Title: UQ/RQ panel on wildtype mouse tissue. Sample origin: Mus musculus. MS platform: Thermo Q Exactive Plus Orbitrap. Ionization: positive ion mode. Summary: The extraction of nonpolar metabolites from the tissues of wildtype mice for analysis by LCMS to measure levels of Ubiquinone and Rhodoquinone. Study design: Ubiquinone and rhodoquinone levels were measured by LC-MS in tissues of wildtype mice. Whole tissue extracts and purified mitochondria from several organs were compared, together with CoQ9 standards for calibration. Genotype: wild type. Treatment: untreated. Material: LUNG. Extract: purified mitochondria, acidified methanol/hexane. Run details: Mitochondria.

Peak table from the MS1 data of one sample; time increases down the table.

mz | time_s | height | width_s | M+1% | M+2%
813.680 | 52 | 1.7e4 | 3 | - | -
781.596 | 52 | 1.5e4 | 2 | - | -
730.570 | 53 | 1.8e4 | 19 | - | -
814.543 | 53 | 1.6e4 | 1 | - | -
804.585 | 53 | 1.6e4 | 7 | - | -
798.568 | 53 | 1.8e4 | 2 | - | -
838.552 | 53 | 1.5e4 | 2 | - | -
789.467 | 53 | 3.9e4 | 2 | - | -
813.537 | 53 | 1.9e4 | 5 | - | -
688.582 | 53 | 1.6e4 | 2 | - | -
816.713 | 53 | 1.8e4 | 53 | - | -
629.550 | 54 | 2.4e4 | 46 | - | -
870.704 | 54 | 1.9e4 | 26 | - | -
724.527 | 54 | 1.5e4 | 13 | - | -
610.185 | 54 | 2.5e4 | 210 | - | -
634.455 | 55 | 1.9e4 | 18 | - | -
845.697 | 55 | 1.7e4 | 7 | - | -
750.546 | 55 | 1.7e4 | 2 | - | -
606.553 | 55 | 1.9e4 | 139 | - | -
785.588 | 55 | 1.4e4 | 68 | - | -
722.472 | 56 | 3.2e4 | 2 | - | -
854.583 | 56 | 1.4e4 | 4 | 56 | -
753.552 | 56 | 1.5e4 | 3 | - | -
820.607 | 57 | 2.0e4 | 3 | 48 | -
678.445 | 57 | 3.4e4 | 2 | - | -
750.541 | 58 | 1.7e4 | 87 | - | -
787.596 | 58 | 2.3e4 | 39 | - | -
838.544 | 58 | 1.7e4 | 35 | - | -
776.569 | 58 | 3.8e4 | 3 | 43 | 37
906.603 | 58 | 1.8e4 | 102 | - | -
766.542 | 59 | 4.1e4 | 23 | 54 | -
634.422 | 59 | 3.0e4 | 2 | - | -
813.536 | 59 | 2.1e4 | 7 | - | -
845.694 | 59 | 1.5e4 | 3 | - | -
781.589 | 60 | 1.7e4 | 30 | - | -
722.503 | 61 | 2.9e4 | 5 | 52 | -
835.612 | 61 | 1.8e4 | 55 | - | -
678.480 | 62 | 3.4e4 | 5 | 39 | -
887.566 | 63 | 4.0e4 | 206 | - | -
750.536 | 64 | 1.5e4 | 2 | - | -
601.325 | 64 | 3.2e4 | 2 | - | -
730.570 | 64 | 2.0e4 | 10 | - | -
639.279 | 64 | 3.0e4 | 2 | - | -
813.687 | 65 | 1.7e4 | 15 | - | -
753.563 | 65 | 1.4e4 | 5 | - | -
635.459 | 65 | 1.4e4 | 5 | - | -
709.511 | 65 | 1.7e4 | 27 | - | -
813.545 | 66 | 1.7e4 | 2 | - | -
844.694 | 66 | 3.0e4 | 59 | - | -
813.532 | 66 | 1.7e4 | 2 | - | -
752.556 | 67 | 2.8e4 | 58 | - | -
813.544 | 68 | 1.7e4 | 2 | - | -
702.539 | 68 | 4.3e4 | 3 | - | -
692.525 | 69 | 2.1e4 | 94 | - | -
835.605 | 69 | 1.7e4 | 1 | - | -
813.687 | 70 | 1.6e4 | 5 | - | -
926.759 | 71 | 1.5e4 | 18 | - | -
814.530 | 71 | 2.0e4 | 51 | - | -
813.538 | 72 | 2.1e4 | 25 | - | -
736.571 | 72 | 1.4e4 | 27 | - | -
698.321 | 73 | 2.5e4 | 2 | 52 | -
651.535 | 73 | 1.7e4 | 60 | - | -
716.544 | 74 | 1.4e4 | 1 | - | -
770.565 | 74 | 1.4e4 | 15 | - | -
888.570 | 75 | 2.3e4 | 67 | - | -
848.631 | 75 | 1.4e4 | 3 | - | -
811.601 | 75 | 1.8e4 | 2 | - | -
787.609 | 76 | 2.0e4 | 2 | - | -
758.387 | 76 | 4.3e4 | 2 | 41 | -
813.684 | 76 | 1.7e4 | 9 | - | -
763.342 | 76 | 3.0e4 | 2 | 42 | -
753.558 | 76 | 1.4e4 | 19 | - | -
796.574 | 77 | 1.6e4 | 13 | - | -
759.223 | 77 | 3.5e4 | 220 | - | -
804.590 | 77 | 2.2e4 | 8 | 52 | -
870.704 | 77 | 1.9e4 | 39 | - | -
846.482 | 80 | 1.4e4 | 2 | - | -
823.409 | 80 | 5.9e4 | 2 | 47 | -
813.685 | 80 | 1.7e4 | 12 | - | -
812.523 | 81 | 3.8e4 | 57 | - | -
838.546 | 81 | 1.8e4 | 16 | - | -
716.551 | 82 | 4.3e4 | 4 | 41 | -
795.572 | 82 | 1.4e4 | 19 | - | -
629.537 | 83 | 1.9e4 | 1 | - | -
811.599 | 83 | 1.4e4 | 5 | - | -
629.516 | 84 | 2.2e4 | 2 | - | -
731.589 | 84 | 1.4e4 | 5 | - | -
722.505 | 85 | 1.4e4 | 12 | - | -
804.581 | 88 | 1.7e4 | 3 | - | -
629.516 | 88 | 2.4e4 | 2 | - | -
722.502 | 88 | 1.5e4 | 3 | - | -
838.550 | 89 | 1.7e4 | 2 | - | -
778.568 | 89 | 1.4e4 | 4 | 57 | -
816.712 | 90 | 1.6e4 | 1 | - | -
724.528 | 91 | 1.7e4 | 50 | - | -
804.584 | 91 | 1.5e4 | 3 | 63 | -
819.596 | 91 | 1.9e4 | 80 | - | -
761.219 | 91 | 1.7e4 | 124 | - | -
838.541 | 91 | 1.6e4 | 4 | - | -
781.585 | 91 | 1.5e4 | 1 | - | -
795.573 | 92 | 1.5e4 | 18 | - | -
796.571 | 93 | 1.4e4 | 15 | - | -
813.540 | 93 | 2.0e4 | 5 | - | -
781.592 | 93 | 1.5e4 | 7 | - | -
774.598 | 94 | 1.7e4 | 5 | - | -
816.711 | 94 | 1.8e4 | 3 | 30 | -
846.616 | 94 | 2.0e4 | 14 | - | -
811.599 | 94 | 1.8e4 | 10 | - | -
703.572 | 94 | 2.0e4 | 2 | - | -
628.542 | 94 | 5.0e4 | 147 | - | -
845.681 | 94 | 1.4e4 | 2 | - | -
838.545 | 95 | 1.6e4 | 15 | - | -
909.538 | 95 | 1.8e4 | 35 | - | -
804.576 | 95 | 1.7e4 | 2 | - | -
796.579 | 95 | 1.4e4 | 1 | - | -
808.589 | 96 | 2.6e4 | 69 | - | -
902.751 | 96 | 1.5e4 | 85 | - | -
722.503 | 96 | 1.5e4 | 9 | 67 | -
716.544 | 97 | 1.5e4 | 3 | - | -
958.492 | 97 | 1.8e4 | 3 | - | -
816.713 | 97 | 1.8e4 | 2 | - | -
963.446 | 97 | 1.6e4 | 3 | - | -
703.576 | 97 | 2.1e4 | 38 | - | -
845.695 | 97 | 1.7e4 | 26 | - | -
731.588 | 97 | 1.7e4 | 12 | - | -
787.599 | 98 | 1.8e4 | 2 | - | -
811.590 | 98 | 1.5e4 | 1 | - | -
804.583 | 99 | 1.6e4 | 4 | - | -
686.542 | 100 | 2.2e4 | 4 | - | -
722.503 | 100 | 1.7e4 | 27 | - | -
845.678 | 100 | 1.4e4 | 1 | - | -
813.533 | 101 | 2.1e4 | 4 | - | -
845.697 | 101 | 1.6e4 | 3 | - | -
731.594 | 102 | 1.6e4 | 9 | - | -
813.683 | 104 | 1.8e4 | 15 | - | -
642.516 | 105 | 2.5e4 | 5 | 46 | -
636.324 | 105 | 1.6e4 | 6 | - | -
665.462 | 105 | 2.3e4 | 25 | - | -
870.710 | 106 | 1.5e4 | 1 | - | -
804.584 | 106 | 1.4e4 | 4 | 50 | -
814.534 | 106 | 1.7e4 | 1 | 44 | -
804.571 | 106 | 1.4e4 | 3 | 52 | -
724.526 | 107 | 1.4e4 | 4 | - | -
736.578 | 108 | 1.8e4 | 24 | - | -
813.537 | 108 | 1.9e4 | 10 | - | -
813.687 | 109 | 1.6e4 | 4 | - | -
813.543 | 109 | 1.6e4 | 2 | - | -
811.591 | 111 | 1.5e4 | 2 | - | -
719.543 | 111 | 4.2e4 | 79 | - | -
724.528 | 113 | 1.5e4 | 45 | - | -
804.579 | 113 | 1.5e4 | 8 | 76 | -
813.534 | 115 | 1.7e4 | 3 | - | -
813.682 | 115 | 1.7e4 | 5 | 44 | -
814.530 | 116 | 1.6e4 | 8 | - | -
813.674 | 116 | 1.5e4 | 2 | 49 | -
804.584 | 116 | 1.5e4 | 1 | - | -
816.713 | 117 | 1.9e4 | 24 | - | -
811.597 | 117 | 1.6e4 | 11 | - | -
747.577 | 118 | 2.1e4 | 46 | - | -
813.542 | 118 | 1.9e4 | 6 | - | -
629.551 | 118 | 2.2e4 | 74 | - | -
846.615 | 118 | 1.9e4 | 46 | - | -
804.585 | 119 | 1.5e4 | 3 | - | -
814.527 | 119 | 1.5e4 | 2 | - | -
709.511 | 119 | 1.8e4 | 59 | - | -
819.590 | 119 | 1.5e4 | 1 | 54 | -
813.684 | 119 | 1.8e4 | 21 | - | -
909.541 | 120 | 1.8e4 | 14 | 55 | -
814.542 | 120 | 1.4e4 | 2 | - | -
888.570 | 121 | 2.0e4 | 111 | - | -
804.579 | 121 | 1.4e4 | 10 | - | -
816.697 | 123 | 1.7e4 | 1 | - | -
752.555 | 127 | 2.2e4 | 16 | - | -
781.590 | 127 | 2.0e4 | 31 | - | -
722.504 | 127 | 1.4e4 | 4 | - | -
909.541 | 129 | 1.6e4 | 16 | - | -
678.482 | 130 | 1.9e4 | 30 | - | -
870.704 | 131 | 2.2e4 | 31 | - | -
781.571 | 131 | 1.8e4 | 2 | - | -
814.528 | 131 | 1.6e4 | 14 | - | -
785.587 | 131 | 1.6e4 | 9 | - | -
754.538 | 131 | 5.2e4 | 3 | - | -
667.501 | 131 | 4.6e4 | 3 | 47 | 11
804.568 | 131 | 2.1e4 | 6 | 49 | -
845.696 | 131 | 1.7e4 | 48 | - | -
644.492 | 132 | 2.7e4 | 5 | 41 | -
811.596 | 132 | 2.5e4 | 6 | - | -
728.532 | 132 | 1.4e4 | 4 | - | -
780.574 | 132 | 4.1e4 | 4 | - | -
756.553 | 132 | 3.4e4 | 5 | 61 | -
755.542 | 132 | 2.3e4 | 4 | - | -
731.602 | 132 | 2.0e4 | 2 | - | -
787.596 | 132 | 2.4e4 | 61 | - | -
813.536 | 133 | 2.2e4 | 9 | - | -
840.568 | 133 | 2.2e4 | 25 | - | -
731.600 | 135 | 1.8e4 | 1 | - | -
722.504 | 136 | 1.6e4 | 24 | 63 | -
814.532 | 136 | 1.4e4 | 2 | - | -
692.525 | 136 | 1.7e4 | 8 | 62 | -
813.683 | 139 | 1.4e4 | 3 | - | -
